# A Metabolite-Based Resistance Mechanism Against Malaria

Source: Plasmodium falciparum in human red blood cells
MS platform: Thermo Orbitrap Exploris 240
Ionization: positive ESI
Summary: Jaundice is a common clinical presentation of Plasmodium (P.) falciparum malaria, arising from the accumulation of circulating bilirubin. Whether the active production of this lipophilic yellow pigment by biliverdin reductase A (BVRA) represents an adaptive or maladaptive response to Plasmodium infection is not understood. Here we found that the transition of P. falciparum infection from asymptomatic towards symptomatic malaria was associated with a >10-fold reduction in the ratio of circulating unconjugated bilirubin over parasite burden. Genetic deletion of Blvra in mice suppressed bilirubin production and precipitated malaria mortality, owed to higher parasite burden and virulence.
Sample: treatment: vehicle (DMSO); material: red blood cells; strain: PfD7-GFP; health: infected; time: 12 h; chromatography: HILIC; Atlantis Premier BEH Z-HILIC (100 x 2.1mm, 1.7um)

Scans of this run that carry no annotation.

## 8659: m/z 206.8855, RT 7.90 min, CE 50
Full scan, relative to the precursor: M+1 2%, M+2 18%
#peak_mz Height
61.9731 29
70.2792 33
83.2000 29
93.6126 28
97.6066 32
122.9250 100

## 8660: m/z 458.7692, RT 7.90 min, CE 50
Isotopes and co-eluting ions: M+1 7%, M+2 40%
#peak_mz Height
71.5670 30
76.6021 31
118.4949 30
122.9248 100

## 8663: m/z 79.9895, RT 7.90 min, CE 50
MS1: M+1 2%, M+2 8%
#peak_mz Height
50.5808 83
58.9393 100

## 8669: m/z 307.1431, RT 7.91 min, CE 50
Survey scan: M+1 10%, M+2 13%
#peak_mz Height
66.9579 58
89.1044 55
92.0016 50
95.8729 49
105.0468 52
105.9548 55
120.8994 64
144.0099 61
173.1282 49
185.0388 66
187.0540 50
233.0051 55
233.0395 50
242.0670 51
257.9562 52
261.1382 100
264.7883 50
296.1590 58

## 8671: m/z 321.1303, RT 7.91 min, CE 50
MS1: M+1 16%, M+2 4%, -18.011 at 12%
#peak_mz Height
64.3755 100
268.4895 85

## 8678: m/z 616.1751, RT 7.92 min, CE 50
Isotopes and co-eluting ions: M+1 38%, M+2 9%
#peak_mz Height
151.0619 6
270.9231 6
299.8479 7
483.1265 14
497.1430 54
498.1503 100
557.1610 91
616.1755 93

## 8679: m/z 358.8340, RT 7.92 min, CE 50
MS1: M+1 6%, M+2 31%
#peak_mz Height
114.9659 80
168.1623 95
235.0506 92
235.1460 100
311.9129 94

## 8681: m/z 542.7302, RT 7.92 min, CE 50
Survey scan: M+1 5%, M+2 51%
#peak_mz Height
77.0203 24
116.0026 24
122.9249 100
206.8857 29
479.5701 26
514.1494 27

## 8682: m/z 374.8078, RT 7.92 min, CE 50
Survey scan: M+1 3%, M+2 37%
#peak_mz Height
64.3458 100
151.9868 91
179.6791 88
206.4856 97

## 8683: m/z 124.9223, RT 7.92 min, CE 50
#peak_mz Height
40.9613 100
55.9915 32
72.9402 42
80.0495 32

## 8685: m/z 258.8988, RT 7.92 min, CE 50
#peak_mz Height
55.8169 82
57.4344 79
61.5998 83
69.4137 100
79.2194 84
79.4332 92
114.0217 85
143.1050 86
174.2300 82

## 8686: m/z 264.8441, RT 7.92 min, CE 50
#peak_mz Height
52.9963 69
95.0181 81
112.8960 100
206.0755 77
261.9761 76

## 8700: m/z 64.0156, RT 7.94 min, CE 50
#peak_mz Height
48.5693 100
51.6313 93
52.4800 87
60.9197 84

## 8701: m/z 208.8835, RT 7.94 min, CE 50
#peak_mz Height
50.7605 100
51.3527 96
54.4172 95
71.5789 94
101.8538 94
177.7299 95
195.3924 94

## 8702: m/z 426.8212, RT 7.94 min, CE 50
#peak_mz Height
52.3812 72
94.5215 60
115.1167 68
122.9245 100

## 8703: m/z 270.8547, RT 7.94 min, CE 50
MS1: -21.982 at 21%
#peak_mz Height
58.2957 73
61.2370 76
74.6179 69
76.2077 79
108.1113 100

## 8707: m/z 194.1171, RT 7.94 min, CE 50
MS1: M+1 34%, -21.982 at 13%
#peak_mz Height
58.0652 27
96.0612 6
107.0492 23
135.0440 100
194.1172 52

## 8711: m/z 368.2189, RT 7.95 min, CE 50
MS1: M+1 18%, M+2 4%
#peak_mz Height
58.4123 87
77.8016 100
85.2651 88
345.6813 95

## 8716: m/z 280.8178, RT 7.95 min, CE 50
#peak_mz Height
68.0666 99
78.9567 90
112.8956 100
176.1020 92

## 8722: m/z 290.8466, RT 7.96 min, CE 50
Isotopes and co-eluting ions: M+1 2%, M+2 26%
#peak_mz Height
64.0052 32
71.7958 38
88.4766 35
120.6331 32
122.9243 100
130.4338 33
219.4849 34

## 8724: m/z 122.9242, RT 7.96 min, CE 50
#peak_mz Height
59.0675 33
62.8969 19
76.0942 100
80.0494 48

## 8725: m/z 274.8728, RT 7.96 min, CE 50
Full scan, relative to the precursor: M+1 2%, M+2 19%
#peak_mz Height
61.6151 37
74.4448 41
122.9245 100
142.6058 45
156.4872 44
158.4826 40
170.3403 36
265.0831 43

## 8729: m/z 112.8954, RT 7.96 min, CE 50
#peak_mz Height
44.0494 25
56.0491 19
70.0650 100
96.0805 100
112.8955 28

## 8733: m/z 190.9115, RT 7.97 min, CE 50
#peak_mz Height
43.9285 100
57.4706 90
58.6315 82
58.9172 95
74.8102 82
83.7172 93
144.5505 89

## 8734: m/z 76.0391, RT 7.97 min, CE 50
#peak_mz Height
71.6605 100

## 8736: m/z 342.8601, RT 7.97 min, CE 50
#peak_mz Height
70.3422 55
72.0809 100
88.2702 68
110.0713 87
127.2155 56
261.7650 55

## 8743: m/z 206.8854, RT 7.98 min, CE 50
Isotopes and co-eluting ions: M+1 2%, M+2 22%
#peak_mz Height
58.5126 96
76.2170 98
86.6021 99
116.2921 96
151.2000 100

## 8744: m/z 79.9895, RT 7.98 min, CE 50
#peak_mz Height
41.2293 83
42.0919 80
58.7347 89
61.5601 100
63.4604 77

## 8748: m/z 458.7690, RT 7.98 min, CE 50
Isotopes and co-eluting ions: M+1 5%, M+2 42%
#peak_mz Height
55.3798 82
85.4345 86
112.1403 100
158.9025 75
354.6547 84

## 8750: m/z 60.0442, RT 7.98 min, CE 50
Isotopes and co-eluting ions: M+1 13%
#peak_mz Height
42.0336 2
43.0178 37
60.0443 100

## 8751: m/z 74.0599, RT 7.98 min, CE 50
#peak_mz Height
46.0650 100
74.0599 6

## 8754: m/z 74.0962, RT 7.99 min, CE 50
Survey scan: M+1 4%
#peak_mz Height
46.0650 10
74.0963 100

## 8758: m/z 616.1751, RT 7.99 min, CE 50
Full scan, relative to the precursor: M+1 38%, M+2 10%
#peak_mz Height
106.1309 5
430.7181 5
469.1057 5
482.1178 8
483.1258 16
497.1422 46
498.1492 71
557.1621 76
616.1760 100

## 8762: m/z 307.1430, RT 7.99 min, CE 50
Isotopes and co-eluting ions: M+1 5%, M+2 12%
#peak_mz Height
54.4803 29
94.1603 35
101.4382 28
106.7091 28
137.5671 36
185.0376 34
187.0540 43
261.1393 100

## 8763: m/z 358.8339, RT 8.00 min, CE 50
#peak_mz Height
59.6631 98
73.6497 88
109.7597 86
110.4873 94
113.9027 100
135.1758 81
225.0648 92

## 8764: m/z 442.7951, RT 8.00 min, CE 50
#peak_mz Height
58.9982 99
104.3911 88
155.3503 97
220.5409 82
295.3004 100

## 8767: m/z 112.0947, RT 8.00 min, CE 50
#peak_mz Height
71.0682 20
112.0952 100

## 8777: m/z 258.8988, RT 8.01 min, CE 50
#peak_mz Height
57.8061 87
69.3594 100
70.6120 91
86.7677 100
109.1489 81
119.5761 83
251.2303 86

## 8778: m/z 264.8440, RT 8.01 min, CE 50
#peak_mz Height
63.3135 100
68.0271 76
70.1619 67
75.9063 64
79.6563 70
90.2607 79
141.2449 88
207.9323 72

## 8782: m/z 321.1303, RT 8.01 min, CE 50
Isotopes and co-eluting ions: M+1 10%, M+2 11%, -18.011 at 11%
#peak_mz Height
51.4512 99
78.0271 88
92.2766 100
105.4661 89
126.3154 91
143.0104 85
198.2631 88
235.3002 88

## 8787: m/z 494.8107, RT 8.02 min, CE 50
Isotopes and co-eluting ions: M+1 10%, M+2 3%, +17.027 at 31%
#peak_mz Height
190.9938 85
273.0410 86
407.1518 90
479.3864 100

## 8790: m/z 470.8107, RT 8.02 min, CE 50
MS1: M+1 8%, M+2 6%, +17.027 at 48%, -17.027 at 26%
#peak_mz Height
53.2724 74
54.6477 83
72.5838 100
100.5548 90
109.2358 79

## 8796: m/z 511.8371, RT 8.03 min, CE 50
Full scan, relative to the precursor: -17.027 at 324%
#peak_mz Height
94.9777 71
102.3006 69
130.6753 72
161.6285 81
221.1150 100
408.2226 83

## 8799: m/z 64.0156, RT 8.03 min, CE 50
#peak_mz Height
49.7396 100
58.2652 93

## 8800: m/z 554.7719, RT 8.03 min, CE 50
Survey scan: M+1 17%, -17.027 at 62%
#peak_mz Height
62.7300 77
272.2947 85
291.3486 100

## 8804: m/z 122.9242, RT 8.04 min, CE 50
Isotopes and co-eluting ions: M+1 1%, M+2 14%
#peak_mz Height
62.9459 25
76.0943 89
80.0495 100

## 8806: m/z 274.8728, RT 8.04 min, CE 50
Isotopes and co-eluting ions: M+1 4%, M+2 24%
#peak_mz Height
57.2421 53
62.8602 61
80.9984 54
122.9245 100
156.7229 59

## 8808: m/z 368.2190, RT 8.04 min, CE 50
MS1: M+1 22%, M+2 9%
#peak_mz Height
110.0712 100
121.6196 78
307.9004 75

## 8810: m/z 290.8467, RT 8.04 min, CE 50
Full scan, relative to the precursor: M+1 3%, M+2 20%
#peak_mz Height
56.3229 46
62.6967 52
71.3283 47
122.9249 100
142.3336 46
152.2936 50

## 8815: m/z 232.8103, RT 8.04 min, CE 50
#peak_mz Height
53.7598 78
56.5701 96
57.1690 87
65.1158 91
74.1713 84
138.1848 85
160.4523 100

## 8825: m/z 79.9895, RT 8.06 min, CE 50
#peak_mz Height
43.7782 70
43.9491 75
49.9984 100

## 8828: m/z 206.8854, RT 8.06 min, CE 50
#peak_mz Height
62.0607 100
94.1224 97
119.9255 96
136.8822 78

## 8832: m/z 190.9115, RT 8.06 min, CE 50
#peak_mz Height
46.9133 70
47.4081 79
50.2947 100
70.3012 73
103.0173 83
111.0064 91
148.3119 83

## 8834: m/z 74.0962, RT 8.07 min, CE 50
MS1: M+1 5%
#peak_mz Height
46.0650 11
74.0963 100

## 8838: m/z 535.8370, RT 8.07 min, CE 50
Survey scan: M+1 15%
#peak_mz Height
111.1751 77
132.5576 100
133.1077 82
167.7576 81
210.7679 87
369.2639 90

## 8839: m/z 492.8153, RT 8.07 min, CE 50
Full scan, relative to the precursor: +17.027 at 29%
#peak_mz Height
52.5075 100
56.3350 93
123.0509 92
244.1933 89

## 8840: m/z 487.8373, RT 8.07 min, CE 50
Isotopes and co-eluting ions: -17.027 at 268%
#peak_mz Height
56.0159 90
95.0408 74
136.1824 100
322.3798 88
431.4825 80
483.5524 84

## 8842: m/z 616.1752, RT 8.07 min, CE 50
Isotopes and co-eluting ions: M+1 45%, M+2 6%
#peak_mz Height
266.0190 6
267.9371 5
366.9129 6
483.1278 10
497.1441 47
498.1497 80
557.1602 73
572.8524 6
616.1749 100

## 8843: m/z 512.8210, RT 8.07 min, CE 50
#peak_mz Height
59.3651 96
72.8311 70
84.8482 76
94.5713 80
221.9032 100
306.0545 76
335.7470 75

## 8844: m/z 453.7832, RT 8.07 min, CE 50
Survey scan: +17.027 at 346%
#peak_mz Height
55.4675 100
60.5341 83

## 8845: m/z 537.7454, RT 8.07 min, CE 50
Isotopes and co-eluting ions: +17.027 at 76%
#peak_mz Height
60.1861 97
67.3693 97
91.3473 92
91.5891 87
109.5182 84
122.8482 100
215.8781 92

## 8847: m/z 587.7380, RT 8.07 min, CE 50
#peak_mz Height
89.8528 82
91.2754 73
122.6452 100

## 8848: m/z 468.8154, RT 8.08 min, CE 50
#peak_mz Height
54.0276 63
67.7711 88
114.7328 100
123.5164 84
155.0826 82
321.3198 68

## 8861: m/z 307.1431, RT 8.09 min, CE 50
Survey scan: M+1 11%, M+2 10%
#peak_mz Height
146.0158 47
185.0391 52
187.0535 82
201.1083 39
259.1221 44
261.1374 100

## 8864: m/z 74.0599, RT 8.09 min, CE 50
#peak_mz Height
46.0650 100
74.0600 6

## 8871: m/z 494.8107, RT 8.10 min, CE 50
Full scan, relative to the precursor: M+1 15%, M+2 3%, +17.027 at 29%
#peak_mz Height
112.1124 68
151.8923 65
163.1328 65
251.7450 100

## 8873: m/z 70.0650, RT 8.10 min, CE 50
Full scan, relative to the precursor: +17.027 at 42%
#peak_mz Height
61.2746 13
70.0650 100

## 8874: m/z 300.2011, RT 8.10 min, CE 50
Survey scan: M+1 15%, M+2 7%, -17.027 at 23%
#peak_mz Height
70.3565 79
89.3531 100
170.7469 87

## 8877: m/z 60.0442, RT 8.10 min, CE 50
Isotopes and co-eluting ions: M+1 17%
#peak_mz Height
42.0337 2
43.0178 36
56.0613 1
60.0443 100

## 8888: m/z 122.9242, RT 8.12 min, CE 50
#peak_mz Height
45.7149 24
62.4013 27
76.0941 100
80.0494 91
100.4234 25

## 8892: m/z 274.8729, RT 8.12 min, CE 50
#peak_mz Height
61.9122 95
97.1262 100

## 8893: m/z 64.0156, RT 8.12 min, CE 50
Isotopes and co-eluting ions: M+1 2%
#peak_mz Height
40.3094 100

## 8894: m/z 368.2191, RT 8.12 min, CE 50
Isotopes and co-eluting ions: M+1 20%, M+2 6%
#peak_mz Height
113.0430 100
121.8547 97
255.0373 100
342.9208 96

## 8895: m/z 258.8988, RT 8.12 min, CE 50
#peak_mz Height
90.1532 88
119.3769 100
138.0543 87
237.8904 100
